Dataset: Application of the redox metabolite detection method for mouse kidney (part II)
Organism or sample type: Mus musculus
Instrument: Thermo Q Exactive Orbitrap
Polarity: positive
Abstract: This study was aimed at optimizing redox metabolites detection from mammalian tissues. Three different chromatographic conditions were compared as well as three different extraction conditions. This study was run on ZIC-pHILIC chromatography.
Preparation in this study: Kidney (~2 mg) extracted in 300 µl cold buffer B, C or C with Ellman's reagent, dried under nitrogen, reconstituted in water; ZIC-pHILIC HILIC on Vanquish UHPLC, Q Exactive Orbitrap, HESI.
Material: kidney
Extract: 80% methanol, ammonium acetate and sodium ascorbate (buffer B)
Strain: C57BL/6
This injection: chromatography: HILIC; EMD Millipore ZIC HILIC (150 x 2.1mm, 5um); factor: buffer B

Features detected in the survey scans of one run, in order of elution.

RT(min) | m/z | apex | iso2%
14.81 | 933.288 | 1.5e5 | -
14.81 | 175.055 | 7.0e4 | -
14.81 | 779.701 | 6.4e4 | -
14.84 | 254.092 | 7.0e4 | -
14.86 | 175.113 | 3.7e5 | -
14.94 | 96.957 | 1.2e5 | -
14.94 | 991.677 | 1.0e5 | -
15.16 | 252.163 | 6.9e4 | -
15.36 | 189.135 | 2.5e5 | -
15.36 | 933.522 | 1.1e5 | -
15.76 | 933.345 | 6.7e4 | -
16.19 | 261.121 | 6.8e4 | -
16.21 | 139.123 | 9.6e5 | -
16.69 | 120.102 | 3.2e5 | -
16.84 | 236.897 | 6.5e4 | -
16.98 | 139.123 | 8.1e5 | -
17.11 | 452.881 | 7.8e4 | -
17.16 | 130.933 | 7.2e4 | -
17.28 | 257.967 | 1.4e5 | -
17.33 | 352.921 | 9.0e4 | -
17.61 | 233.967 | 3.2e5 | -
17.61 | 311.945 | 1.4e5 | -
17.66 | 139.123 | 1.0e6 | -
17.66 | 339.264 | 2.8e5 | -
17.66 | 181.939 | 1.1e5 | -
17.68 | 102.066 | 9.1e4 | -
17.78 | 375.937 | 8.9e4 | -
17.93 | 274.994 | 6.5e4 | -
18.03 | 250.994 | 8.2e4 | -
18.16 | 198.001 | 1.8e5 | -
18.18 | 378.900 | 1.1e5 | -
18.21 | 346.982 | 1.5e5 | -
18.28 | 300.923 | 8.1e4 | -
18.28 | 453.903 | 6.3e4 | -
18.43 | 351.937 | 2.7e5 | -
18.43 | 251.978 | 7.7e4 | -
18.46 | 274.944 | 2.4e5 | -
18.46 | 334.873 | 6.5e4 | -
18.51 | 174.001 | 2.3e5 | -
18.61 | 374.903 | 3.2e5 | -
18.61 | 196.967 | 1.2e5 | -
18.61 | 418.893 | 1.0e5 | -
18.61 | 155.990 | 9.8e4 | -
18.61 | 438.841 | 6.8e4 | -
18.63 | 273.960 | 3.0e5 | -
18.73 | 197.017 | 1.3e5 | -
18.73 | 234.180 | 6.4e4 | -
18.83 | 162.929 | 3.1e5 | -
18.91 | 422.864 | 1.1e5 | -
18.93 | 297.960 | 1.0e5 | -
18.93 | 340.916 | 9.3e4 | -
19.01 | 136.950 | 1.4e5 | -
19.03 | 296.926 | 3.0e5 | -
19.06 | 378.875 | 8.5e4 | -
19.06 | 195.983 | 6.7e4 | -
19.13 | 202.921 | 4.2e5 | -
19.13 | 362.897 | 1.9e5 | -
19.16 | 186.944 | 6.7e4 | -
19.16 | 400.857 | 6.7e4 | -
19.16 | 224.881 | 6.4e4 | -
19.18 | 113.107 | 5.9e5 | -
19.18 | 268.893 | 3.0e5 | -
19.18 | 218.949 | 2.4e5 | -
19.18 | 366.869 | 8.3e4 | -
19.21 | 226.904 | 8.8e4 | -
19.21 | 186.912 | 8.8e4 | -
19.21 | 242.914 | 6.3e4 | -
19.23 | 308.885 | 2.5e5 | -
19.23 | 284.920 | 8.3e4 | -
19.23 | 306.902 | 8.0e4 | -
19.23 | 226.936 | 6.9e4 | -
19.23 | 266.897 | 6.4e4 | -
19.26 | 374.857 | 2.2e5 | -
19.26 | 480.821 | 1.2e5 | -
19.28 | 484.895 | 2.5e5 | -
19.28 | 414.850 | 1.6e5 | -
19.28 | 286.928 | 1.1e5 | -
19.31 | 312.907 | 1.3e5 | -
19.31 | 546.793 | 1.2e5 | -
19.31 | 586.786 | 7.9e4 | -
19.41 | 378.879 | 1.2e5 | -
19.41 | 531.816 | 1.1e5 | -
19.41 | 128.947 | 8.2e4 | -
19.41 | 690.763 | 6.7e4 | -
19.43 | 466.841 | 1.1e5 | -
19.43 | 539.847 | 9.7e4 | -
19.43 | 751.775 | 7.3e4 | -
19.43 | 668.781 | 6.7e4 | -
19.43 | 553.814 | 6.5e4 | -
19.43 | 626.789 | 6.5e4 | -
19.46 | 584.799 | 9.8e4 | -
19.48 | 729.794 | 1.1e5 | -
19.48 | 498.831 | 8.5e4 | -
19.48 | 740.787 | 7.0e4 | -
19.51 | 742.757 | 1.3e5 | -
19.51 | 128.948 | 1.2e5 | -
19.51 | 444.851 | 1.1e5 | -
19.51 | 959.758 | 9.5e4 | -
19.51 | 615.797 | 6.8e4 | -
19.51 | 497.856 | 6.4e4 | -
19.53 | 581.838 | 1.4e5 | -
19.53 | 561.829 | 1.1e5 | -
19.53 | 667.794 | 9.0e4 | -
19.53 | 484.844 | 7.5e4 | -
19.58 | 864.785 | 1.4e5 | -
19.58 | 968.776 | 6.8e4 | -
19.58 | 559.856 | 6.4e4 | -
19.61 | 738.812 | 2.7e5 | -
19.61 | 826.739 | 1.9e5 | -
19.61 | 696.821 | 1.8e5 | -
19.61 | 685.830 | 1.6e5 | -
19.61 | 643.838 | 1.6e5 | -
19.61 | 875.776 | 1.5e5 | -
19.61 | 612.838 | 1.4e5 | -
19.61 | 623.829 | 1.4e5 | -
19.61 | 769.812 | 1.4e5 | -
19.61 | 886.767 | 1.1e5 | -
19.61 | 551.812 | 1.1e5 | -
19.61 | 594.802 | 1.0e5 | -
19.61 | 519.839 | 9.7e4 | -
19.61 | 341.885 | 9.5e4 | -
19.61 | 917.768 | 9.2e4 | -
19.61 | 625.801 | 8.1e4 | -
19.61 | 793.766 | 6.8e4 | -
19.63 | 654.830 | 3.9e5 | -
19.63 | 592.828 | 3.8e5 | -
19.63 | 698.793 | 3.4e5 | -
19.63 | 526.883 | 3.3e5 | -
19.63 | 716.830 | 2.3e5 | -
19.63 | 180.964 | 2.0e5 | -
19.63 | 844.776 | 1.7e5 | -
19.63 | 718.803 | 1.5e5 | -
19.63 | 928.758 | 1.3e5 | -
19.63 | 603.820 | 1.2e5 | -
19.63 | 853.795 | 1.2e5 | -
19.63 | 687.802 | 1.2e5 | -
19.63 | 275.913 | 1.1e5 | -
19.63 | 499.828 | 1.0e5 | -
19.63 | 709.784 | 9.9e4 | -
19.63 | 528.856 | 9.3e4 | -
19.63 | 550.837 | 9.2e4 | -
19.63 | 948.768 | 8.8e4 | -
19.63 | 610.865 | 7.0e4 | -
19.63 | 842.803 | 6.7e4 | -
19.66 | 358.892 | 2.7e5 | -
19.66 | 707.812 | 1.7e5 | -
19.66 | 358.918 | 1.7e5 | -
19.66 | 791.794 | 1.6e5 | -
19.66 | 130.958 | 1.5e5 | -
19.66 | 833.785 | 1.3e5 | -
19.66 | 583.811 | 1.0e5 | -
19.68 | 424.864 | 7.8e5 | -
19.68 | 614.811 | 4.2e5 | -
19.68 | 720.775 | 2.9e5 | -
19.68 | 804.758 | 2.4e5 | -
19.68 | 906.777 | 1.9e5 | -
19.68 | 665.820 | 1.8e5 | -
19.68 | 316.188 | 1.5e5 | -
19.68 | 802.784 | 1.4e5 | -
19.68 | 212.936 | 1.4e5 | -
19.68 | 206.943 | 1.3e5 | -
19.68 | 813.776 | 1.2e5 | -
19.68 | 771.784 | 1.2e5 | -
19.68 | 398.885 | 1.0e5 | -
19.68 | 950.740 | 9.2e4 | -
19.68 | 166.975 | 8.7e4 | -
19.68 | 877.748 | 8.7e4 | -
19.68 | 939.749 | 8.1e4 | -
19.68 | 815.747 | 7.8e4 | -
19.68 | 835.757 | 7.6e4 | -
19.68 | 910.722 | 6.9e4 | -
19.71 | 252.928 | 4.7e5 | -
19.71 | 636.793 | 4.4e5 | -
19.71 | 234.077 | 3.1e5 | -
19.71 | 764.739 | 1.7e5 | -
19.71 | 727.821 | 1.7e5 | -
19.71 | 274.935 | 1.5e5 | -
19.71 | 634.820 | 1.2e5 | -
19.71 | 605.791 | 1.1e5 | -
19.71 | 645.811 | 1.1e5 | -
19.71 | 758.821 | 9.8e4 | -
19.71 | 895.786 | 8.6e4 | -
19.71 | 932.704 | 7.7e4 | -
19.71 | 711.756 | 7.1e4 | -
19.71 | 908.748 | 6.8e4 | -
19.71 | 550.814 | 6.5e4 | -
19.73 | 208.938 | 3.0e5 | -
19.73 | 656.802 | 1.2e5 | -
19.73 | 212.033 | 1.1e5 | -
19.73 | 314.902 | 8.8e4 | -
19.73 | 937.776 | 6.6e4 | -
19.73 | 276.914 | 6.5e4 | -
19.73 | 762.768 | 6.5e4 | -
19.76 | 486.838 | 8.5e5 | 7
19.76 | 658.774 | 4.4e5 | -
19.76 | 508.847 | 4.0e5 | -
19.76 | 570.847 | 3.9e5 | -
19.76 | 676.811 | 3.7e5 | -
19.76 | 380.900 | 3.2e5 | -
19.76 | 632.847 | 2.9e5 | -
